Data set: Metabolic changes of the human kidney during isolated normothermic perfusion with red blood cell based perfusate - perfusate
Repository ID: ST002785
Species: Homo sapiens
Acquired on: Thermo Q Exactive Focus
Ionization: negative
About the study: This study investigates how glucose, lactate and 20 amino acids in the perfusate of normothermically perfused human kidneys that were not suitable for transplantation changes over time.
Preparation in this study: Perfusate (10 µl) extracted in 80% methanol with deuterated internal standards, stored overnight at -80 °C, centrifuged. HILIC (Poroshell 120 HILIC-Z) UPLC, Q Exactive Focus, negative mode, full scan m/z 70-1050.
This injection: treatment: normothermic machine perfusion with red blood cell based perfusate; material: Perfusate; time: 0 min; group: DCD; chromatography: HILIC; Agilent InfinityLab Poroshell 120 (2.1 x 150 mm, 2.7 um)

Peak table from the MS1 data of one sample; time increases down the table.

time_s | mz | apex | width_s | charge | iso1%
90 | 161.072 | 5.1e4 | 63 | - | -
90 | 226.987 | 5.0e4 | 2 | - | -
90 | 329.197 | 4.9e4 | 3 | - | -
90 | 123.021 | 4.7e4 | 7 | - | -
90 | 172.098 | 4.2e4 | 6 | - | -
91 | 309.156 | 2.7e5 | 3 | - | -
91 | 537.415 | 1.9e5 | 2 | 1 | 37
91 | 465.358 | 1.6e5 | 2 | - | -
91 | 205.125 | 1.5e5 | 2 | - | -
91 | 449.364 | 1.2e5 | 2 | - | -
91 | 243.036 | 1.1e5 | 7 | - | -
91 | 185.082 | 1.1e5 | 4 | - | -
91 | 173.118 | 9.9e4 | 2 | - | -
91 | 215.165 | 9.9e4 | 3 | - | -
91 | 370.060 | 9.8e4 | 16 | - | -
91 | 383.174 | 9.5e4 | 2 | - | -
91 | 238.870 | 9.4e4 | 7 | - | -
91 | 575.468 | 9.3e4 | 2 | - | -
91 | 573.451 | 9.3e4 | 2 | - | -
91 | 325.201 | 9.3e4 | 3 | - | -
91 | 303.039 | 9.2e4 | 3 | - | -
91 | 371.243 | 8.2e4 | 2 | - | -
91 | 217.144 | 7.8e4 | 3 | - | -
91 | 491.374 | 6.9e4 | 2 | - | -
91 | 243.018 | 6.5e4 | 3 | - | -
91 | 147.066 | 6.5e4 | 5 | - | -
91 | 168.050 | 6.1e4 | 14 | - | -
91 | 489.358 | 5.9e4 | 1 | - | -
91 | 242.873 | 5.6e4 | 5 | - | -
91 | 156.895 | 5.4e4 | 5 | - | -
91 | 329.233 | 2.0e5 | 3 | - | -
91 | 204.132 | 2.0e5 | 3 | - | -
91 | 115.004 | 2.0e5 | 7 | - | -
91 | 430.193 | 1.8e5 | 3 | - | -
91 | 146.908 | 1.7e5 | 9 | - | -
91 | 309.204 | 1.2e5 | 2 | - | -
91 | 121.039 | 1.1e5 | 27 | - | -
91 | 306.013 | 9.1e4 | 5 | - | -
91 | 96.976 | 8.9e4 | 6 | - | -
91 | 186.077 | 8.7e4 | 21 | - | -
91 | 555.154 | 8.2e4 | 12 | - | -
91 | 173.009 | 6.6e4 | 10 | - | -
91 | 236.870 | 5.3e4 | 5 | - | -
91 | 168.019 | 4.9e4 | 3 | - | -
91 | 183.066 | 4.5e4 | 6 | - | -
91 | 183.015 | 2.3e5 | 4 | - | -
91 | 227.041 | 1.5e5 | 13 | - | -
91 | 125.900 | 7.8e4 | 3 | - | -
91 | 117.056 | 5.7e4 | 19 | - | -
92 | 123.902 | 2.4e5 | 19 | - | -
92 | 213.124 | 4.8e4 | 10 | - | -
92 | 164.056 | 5.8e4 | 16 | - | -
92 | 76.970 | 4.1e4 | 10 | - | -
93 | 137.036 | 1.1e5 | 16 | - | -
93 | 237.871 | 6.7e4 | 6 | - | -
93 | 169.025 | 5.5e4 | 5 | - | -
93 | 114.020 | 4.2e4 | 13 | - | -
93 | 73.971 | 3.3e4 | 4 | - | -
93 | 133.051 | 2.8e5 | 16 | - | -
93 | 240.064 | 6.4e4 | 2 | - | -
93 | 116.072 | 4.6e4 | 18 | - | -
93 | 99.006 | 1.1e5 | 16 | - | -
93 | 147.946 | 5.8e4 | 12 | - | -
93 | 214.047 | 5.5e4 | 17 | - | -
93 | 304.078 | 4.7e4 | 6 | - | -
93 | 157.005 | 3.9e4 | 5 | - | -
94 | 235.953 | 5.4e4 | 6 | - | -
94 | 239.871 | 4.5e4 | 5 | - | -
94 | 123.027 | 4.3e4 | 4 | - | -
94 | 111.000 | 3.4e4 | 13 | - | -
94 | 142.020 | 2.4e5 | 20 | - | -
95 | 179.918 | 9.7e4 | 21 | - | -
95 | 191.858 | 3.2e4 | 6 | - | -
95 | 150.002 | 3.1e4 | 2 | - | -
95 | 108.996 | 2.7e5 | 17 | - | -
95 | 183.005 | 3.5e4 | 5 | - | -
96 | 91.022 | 8.7e4 | 4 | - | -
96 | 223.019 | 5.5e4 | 4 | - | -
96 | 242.056 | 3.5e4 | 8 | - | -
96 | 189.861 | 4.2e4 | 6 | - | -
96 | 214.022 | 3.6e4 | 12 | - | -
96 | 197.154 | 3.6e4 | 3 | - | -
96 | 283.078 | 3.5e4 | 8 | - | -
97 | 241.084 | 7.1e4 | 5 | - | -
97 | 232.979 | 5.1e4 | 11 | - | -
97 | 130.059 | 4.9e4 | 6 | - | -
97 | 144.014 | 4.6e4 | 4 | - | -
97 | 253.144 | 4.3e4 | 3 | - | -
97 | 285.064 | 4.0e4 | 5 | - | -
97 | 257.139 | 4.0e4 | 4 | - | -
97 | 199.061 | 4.0e4 | 8 | - | -
97 | 142.209 | 4.0e4 | 4 | - | -
97 | 243.124 | 3.8e4 | 9 | - | -
97 | 140.009 | 3.7e4 | 6 | - | -
97 | 219.875 | 3.4e4 | 5 | - | -
97 | 201.077 | 3.2e4 | 8 | - | -
97 | 201.822 | 8.5e4 | 6 | - | -
97 | 137.024 | 4.6e4 | 14 | - | -
97 | 169.849 | 4.6e4 | 6 | - | -
97 | 292.115 | 3.9e4 | 5 | - | -
97 | 152.986 | 3.9e4 | 5 | - | -
97 | 399.348 | 3.9e4 | 2 | - | -
97 | 226.987 | 3.1e4 | 4 | - | -
97 | 309.156 | 1.8e5 | 2 | - | -
97 | 309.204 | 1.4e5 | 2 | - | -
97 | 247.989 | 1.0e5 | 13 | - | -
97 | 125.097 | 9.1e4 | 3 | - | -
97 | 148.907 | 6.9e4 | 9 | - | -
97 | 253.111 | 5.8e4 | 4 | - | -
97 | 180.999 | 5.1e4 | 13 | - | -
97 | 197.116 | 5.0e4 | 4 | - | -
97 | 181.917 | 4.7e4 | 8 | - | -
97 | 150.009 | 4.3e4 | 4 | - | -
97 | 163.008 | 4.2e4 | 29 | - | -
97 | 383.174 | 4.0e4 | 2 | - | -
97 | 88.040 | 3.4e4 | 14 | - | -
97 | 305.198 | 3.2e4 | 5 | - | -
97 | 284.919 | 3.2e4 | 7 | - | -
97 | 195.139 | 3.1e4 | 2 | - | -
98 | 204.132 | 1.8e5 | 7 | - | -
98 | 329.233 | 1.8e5 | 4 | 1 | 27
98 | 205.125 | 1.1e5 | 4 | - | -
98 | 398.486 | 1.1e5 | 3 | - | -
98 | 159.869 | 1.0e5 | 12 | - | -
98 | 130.087 | 9.6e4 | 21 | - | -
98 | 211.095 | 9.2e4 | 4 | - | -
98 | 173.118 | 8.8e4 | 8 | - | -
98 | 159.102 | 8.3e4 | 12 | - | -
98 | 364.055 | 7.4e4 | 15 | - | -
98 | 83.025 | 5.7e4 | 2 | - | -
98 | 123.012 | 5.1e4 | 11 | - | -
98 | 273.134 | 5.1e4 | 4 | - | -
98 | 197.031 | 4.8e4 | 4 | - | -
98 | 163.076 | 4.0e4 | 7 | - | -
98 | 155.108 | 3.6e4 | 9 | - | -
98 | 229.108 | 3.6e4 | 4 | - | -
98 | 431.033 | 3.4e4 | 2 | - | -
98 | 615.174 | 3.2e4 | 12 | - | -
98 | 424.077 | 3.1e4 | 11 | - | -
98 | 187.061 | 3.0e4 | 15 | - | -
98 | 115.004 | 1.9e5 | 4 | - | -
98 | 189.113 | 1.8e5 | 9 | - | -
98 | 147.004 | 4.0e4 | 15 | - | -
98 | 315.181 | 4.0e4 | 7 | - | -
98 | 327.253 | 3.9e4 | 5 | - | -
98 | 301.165 | 3.6e4 | 6 | - | -
98 | 92.034 | 8.3e4 | 33 | - | -
99 | 199.823 | 5.9e4 | 7 | - | -
99 | 135.047 | 5.8e4 | 23 | - | -
99 | 185.996 | 4.0e4 | 5 | - | -
99 | 124.040 | 3.5e4 | 12 | - | -
99 | 119.069 | 3.3e4 | 21 | - | -
99 | 101.981 | 3.2e4 | 12 | - | -
99 | 168.999 | 1.0e5 | 9 | - | -
99 | 428.103 | 8.4e4 | 13 | - | -
99 | 125.900 | 6.4e4 | 8 | - | -
99 | 141.867 | 3.6e4 | 6 | - | -
99 | 226.066 | 3.4e4 | 10 | - | -
99 | 156.944 | 3.3e4 | 13 | - | -
99 | 131.061 | 3.2e4 | 5 | - | -
99 | 162.893 | 3.2e4 | 2 | - | -
99 | 178.815 | 2.2e5 | 11 | - | -
99 | 368.081 | 1.7e5 | 13 | - | -
99 | 176.817 | 1.4e5 | 14 | - | -
99 | 332.083 | 1.2e5 | 18 | - | -
99 | 236.971 | 1.2e5 | 16 | - | -
99 | 235.973 | 9.7e4 | 16 | - | -
99 | 105.019 | 6.7e4 | 13 | - | -
99 | 181.009 | 6.5e4 | 8 | - | -
99 | 300.094 | 4.2e4 | 13 | - | -
99 | 186.973 | 3.2e4 | 7 | - | -
100 | 254.961 | 4.6e4 | 12 | - | -
100 | 224.096 | 3.3e4 | 13 | - | -
100 | 123.027 | 3.1e4 | 9 | - | -
100 | 103.040 | 1.5e5 | 19 | - | -
100 | 101.024 | 1.2e5 | 19 | - | -
100 | 153.992 | 3.3e4 | 15 | - | -
101 | 169.017 | 2.7e5 | 28 | - | -
101 | 85.029 | 6.2e4 | 20 | - | -
101 | 185.045 | 4.7e4 | 3 | - | -
101 | 173.957 | 3.5e4 | 6 | - | -
101 | 129.019 | 2.4e5 | 20 | - | -
101 | 217.878 | 8.2e4 | 4 | - | -
101 | 244.896 | 6.3e4 | 4 | - | -
101 | 215.781 | 4.0e4 | 6 | - | -
101 | 127.040 | 4.0e4 | 9 | - | -
101 | 148.988 | 3.2e4 | 6 | - | -
101 | 204.078 | 3.1e4 | 9 | - | -
101 | 131.071 | 9.4e4 | 9 | - | -
101 | 213.784 | 5.3e4 | 6 | - | -
101 | 197.081 | 2.9e4 | 5 | - | -
102 | 242.176 | 1.6e5 | 9 | 1 | 18
102 | 360.115 | 1.0e5 | 13 | - | -
102 | 180.813 | 9.8e4 | 13 | - | -
102 | 215.092 | 5.4e4 | 9 | - | -
102 | 172.106 | 3.4e4 | 7 | - | -
102 | 219.875 | 3.0e4 | 5 | - | -
102 | 127.001 | 2.2e5 | 18 | - | -
102 | 115.004 | 2.1e5 | 9 | - | -
102 | 156.990 | 2.0e5 | 21 | - | -
102 | 190.859 | 1.5e5 | 7 | - | -
102 | 143.072 | 7.9e4 | 12 | - | -
102 | 140.920 | 5.6e4 | 11 | - | -
102 | 126.905 | 4.9e4 | 26 | - | -
102 | 183.066 | 3.7e4 | 6 | - | -
102 | 156.912 | 3.6e4 | 8 | - | -
102 | 201.077 | 3.2e4 | 3 | - | -
103 | 247.892 | 6.9e4 | 5 | - | -
103 | 229.020 | 5.0e4 | 8 | - | -
103 | 119.070 | 3.0e4 | 2 | - | -
103 | 192.856 | 1.1e5 | 7 | - | -
103 | 113.022 | 1.0e5 | 15 | - | -
103 | 162.982 | 5.6e4 | 24 | - | -
103 | 223.020 | 4.2e4 | 9 | - | -
103 | 143.146 | 4.1e4 | 6 | - | -
103 | 144.866 | 3.9e4 | 4 | - | -
104 | 167.837 | 2.0e5 | 9 | - | -
104 | 220.873 | 1.2e5 | 4 | - | -
104 | 169.025 | 3.1e4 | 5 | - | -
104 | 344.037 | 6.8e4 | 5 | - | -
104 | 235.808 | 5.4e4 | 10 | - | -
104 | 160.954 | 4.4e4 | 4 | - | -
104 | 173.829 | 4.2e4 | 7 | - | -
104 | 237.804 | 3.0e4 | 5 | - | -
104 | 404.058 | 2.9e4 | 8 | - | -
105 | 195.851 | 6.3e4 | 7 | - | -
105 | 143.868 | 5.7e4 | 7 | - | -
105 | 233.810 | 4.4e4 | 10 | - | -
105 | 169.834 | 2.4e5 | 9 | - | -
105 | 171.831 | 1.1e5 | 8 | - | -
105 | 145.865 | 3.5e4 | 5 | - | -
105 | 229.119 | 8.9e4 | 9 | - | -
105 | 125.900 | 6.4e4 | 7 | - | -
105 | 243.135 | 4.3e4 | 9 | - | -
106 | 136.863 | 1.6e5 | 11 | - | -
106 | 208.934 | 4.5e4 | 6 | - | -
106 | 163.840 | 1.6e5 | 9 | - | -
106 | 105.019 | 5.1e4 | 6 | - | -
107 | 98.967 | 2.4e5 | 9 | - | -
107 | 165.837 | 1.6e5 | 9 | - | -
107 | 138.890 | 8.0e4 | 9 | - | -
108 | 209.949 | 3.3e4 | 6 | - | -
108 | 155.866 | 7.0e4 | 8 | - | -
108 | 206.792 | 4.2e4 | 11 | - | -
108 | 180.842 | 8.3e4 | 15 | - | -
109 | 153.868 | 1.0e5 | 8 | - | -
109 | 196.903 | 6.3e4 | 11 | - | -
109 | 180.859 | 3.4e4 | 7 | - | -
110 | 143.155 | 2.7e5 | 2 | - | -
110 | 157.872 | 3.5e4 | 3 | - | -
110 | 178.844 | 7.7e4 | 15 | - | -
110 | 208.790 | 5.3e4 | 9 | - | -
111 | 160.954 | 7.5e4 | 12 | - | -
111 | 143.073 | 6.0e4 | 3 | - | -
111 | 180.078 | 5.2e4 | 12 | - | -
111 | 81.046 | 6.5e4 | 15 | - | -
112 | 208.921 | 8.5e4 | 10 | - | -
112 | 319.152 | 5.4e4 | 9 | - | -
112 | 329.233 | 3.2e4 | 9 | - | -
112 | 300.376 | 3.0e4 | 2 | - | -
112 | 210.088 | 1.3e5 | 14 | - | -
112 | 201.122 | 7.6e4 | 23 | - | -
112 | 116.010 | 5.7e4 | 11 | - | -
112 | 215.138 | 4.4e4 | 20 | - | -
112 | 192.078 | 4.1e4 | 11 | - | -
112 | 333.131 | 3.4e4 | 19 | - | -
112 | 163.896 | 9.5e4 | 9 | - | -
112 | 207.089 | 3.0e4 | 12 | - | -
113 | 134.853 | 3.0e4 | 8 | - | -
113 | 194.093 | 6.5e4 | 10 | - | -
113 | 235.120 | 5.7e4 | 12 | - | -
113 | 191.107 | 4.0e4 | 13 | - | -
113 | 210.786 | 3.3e4 | 10 | - | -
113 | 150.112 | 3.1e4 | 4 | - | -
113 | 131.061 | 3.6e4 | 13 | - | -
113 | 134.080 | 3.6e4 | 14 | - | -
114 | 165.894 | 8.3e4 | 8 | - | -
114 | 214.859 | 3.2e4 | 7 | - | -
114 | 174.887 | 1.3e5 | 10 | - | -
114 | 256.994 | 6.2e4 | 11 | - | -
114 | 407.033 | 5.5e4 | 12 | - | -
114 | 381.016 | 3.1e4 | 3 | - | -
114 | 336.071 | 1.1e5 | 7 | - | -
114 | 152.939 | 6.6e4 | 8 | - | -
114 | 177.905 | 5.1e4 | 13 | - | -
114 | 176.884 | 4.8e4 | 9 | - | -
114 | 344.037 | 4.4e4 | 5 | - | -
114 | 338.067 | 4.1e4 | 8 | - | -
114 | 179.902 | 3.4e4 | 13 | - | -
115 | 143.060 | 1.4e5 | 2 | - | -
115 | 124.984 | 1.0e5 | 14 | - | -
115 | 186.973 | 6.1e4 | 3 | - | -
115 | 233.918 | 4.3e4 | 10 | - | -
115 | 156.012 | 3.9e4 | 19 | - | -
115 | 133.924 | 3.1e4 | 4 | - | -
115 | 100.933 | 1.9e5 | 10 | - | -
115 | 131.944 | 1.4e5 | 8 | - | -
115 | 176.983 | 7.6e4 | 7 | - | -
115 | 173.957 | 5.4e4 | 8 | - | -
115 | 254.961 | 3.1e4 | 2 | - | -
115 | 232.979 | 7.0e4 | 6 | - | -
116 | 143.152 | 2.4e5 | 2 | - | -
116 | 253.111 | 1.5e5 | 6 | - | -
116 | 197.115 | 5.8e4 | 5 | - | -
116 | 162.913 | 3.8e4 | 10 | - | -
116 | 213.963 | 1.7e5 | 8 | - | -
116 | 113.926 | 9.6e4 | 8 | - | -
116 | 201.906 | 7.3e4 | 11 | - | -
116 | 143.145 | 4.3e4 | 3 | - | -
116 | 280.070 | 4.2e4 | 10 | - | -
116 | 176.961 | 4.1e4 | 8 | - | -
116 | 151.061 | 3.8e4 | 3 | - | -
116 | 219.141 | 3.6e4 | 5 | - | -
116 | 202.960 | 3.4e4 | 6 | - | -
116 | 279.163 | 3.1e4 | 4 | - | -
116 | 432.189 | 3.0e4 | 3 | - | -
116 | 151.043 | 1.1e5 | 21 | - | -
116 | 128.949 | 7.6e4 | 9 | - | -
116 | 364.055 | 3.3e4 | 4 | - | -
116 | 397.226 | 3.0e4 | 2 | - | -
117 | 261.077 | 8.8e4 | 6 | - | -
117 | 206.128 | 4.7e4 | 8 | - | -
117 | 258.991 | 3.5e4 | 7 | - | -
117 | 174.954 | 3.4e4 | 6 | - | -
117 | 266.089 | 3.3e4 | 5 | - | -
117 | 166.983 | 2.4e5 | 10 | - | -
117 | 156.005 | 1.2e5 | 7 | - | -
117 | 312.172 | 8.3e4 | 8 | - | -
117 | 309.156 | 4.8e4 | 8 | - | -
117 | 210.931 | 4.3e4 | 10 | - | -
117 | 206.163 | 3.0e4 | 11 | - | -
117 | 299.201 | 3.0e4 | 3 | - | -
118 | 168.999 | 1.5e5 | 9 | - | -
118 | 353.200 | 5.4e4 | 6 | - | -
118 | 183.100 | 5.4e4 | 7 | - | -
118 | 287.082 | 5.2e4 | 3 | - | -
118 | 135.047 | 4.3e4 | 5 | - | -
118 | 194.049 | 4.0e4 | 5 | - | -
118 | 391.207 | 3.8e4 | 4 | - | -
118 | 307.113 | 3.5e4 | 4 | - | -
118 | 116.972 | 1.8e5 | 11 | - | -
118 | 156.998 | 1.7e5 | 8 | - | -
118 | 204.128 | 9.2e4 | 7 | - | -
118 | 180.033 | 7.0e4 | 7 | - | -
118 | 224.077 | 5.6e4 | 7 | - | -
118 | 99.926 | 5.0e4 | 9 | - | -
118 | 202.069 | 4.8e4 | 6 | - | -
118 | 278.073 | 3.4e4 | 6 | - | -
118 | 156.001 | 2.5e5 | 8 | - | -
118 | 215.032 | 8.4e4 | 9 | - | -
118 | 88.012 | 7.9e4 | 8 | - | -
118 | 207.012 | 5.9e4 | 7 | - | -
118 | 249.099 | 4.4e4 | 6 | - | -
118 | 167.057 | 3.8e4 | 7 | - | -
118 | 150.002 | 3.6e4 | 19 | - | -
119 | 266.187 | 2.4e5 | 10 | 1 | 16
119 | 222.080 | 1.4e5 | 8 | - | -
119 | 171.012 | 1.1e5 | 5 | - | -
119 | 128.035 | 1.0e5 | 36 | - | -
119 | 309.280 | 7.4e4 | 3 | - | -
119 | 240.094 | 7.2e4 | 7 | - | -
119 | 110.976 | 7.1e4 | 8 | - | -
119 | 353.342 | 4.7e4 | 4 | - | -
119 | 192.034 | 4.7e4 | 2 | - | -
119 | 405.014 | 3.5e4 | 6 | - | -
119 | 250.111 | 3.1e4 | 5 | - | -
119 | 367.358 | 1.4e5 | 4 | - | -
119 | 332.173 | 4.9e4 | 3 | - | -
119 | 221.067 | 3.2e4 | 3 | - | -
119 | 199.007 | 3.2e4 | 3 | - | -
119 | 120.035 | 1.1e5 | 8 | - | -
119 | 157.005 | 6.0e4 | 8 | - | -
119 | 235.973 | 5.5e4 | 7 | - | -
119 | 133.992 | 3.9e4 | 4 | - | -
119 | 202.996 | 3.8e4 | 3 | - | -
120 | 339.326 | 8.4e4 | 3 | - | -
120 | 431.196 | 7.8e4 | 7 | - | -
120 | 297.279 | 7.7e4 | 2 | - | -
120 | 327.232 | 7.5e4 | 2 | - | -
120 | 343.266 | 7.4e4 | 3 | - | -
120 | 381.373 | 7.2e4 | 4 | - | -
120 | 305.248 | 6.3e4 | 3 | - | -
120 | 199.064 | 6.3e4 | 6 | - | -
120 | 307.264 | 5.1e4 | 3 | - | -
120 | 301.217 | 5.1e4 | 2 | - | -
120 | 139.017 | 3.0e4 | 17 | - | -
120 | 311.295 | 2.8e5 | 3 | 1 | 23
120 | 317.225 | 2.8e5 | 2 | 1 | 20
120 | 427.379 | 2.7e5 | 3 | 1 | 30
120 | 341.222 | 1.8e5 | 2 | - | -
120 | 166.022 | 1.2e5 | 10 | - | -
120 | 365.267 | 1.2e5 | 3 | - | -
120 | 236.096 | 1.2e5 | 8 | - | -
120 | 344.286 | 1.1e5 | 2 | - | -
120 | 449.361 | 1.1e5 | 3 | - | -
120 | 225.070 | 1.0e5 | 3 | - | -
120 | 425.363 | 9.7e4 | 4 | - | -
120 | 309.173 | 8.8e4 | 9 | - | -
120 | 395.389 | 8.7e4 | 4 | - | -
120 | 317.206 | 7.1e4 | 2 | - | -
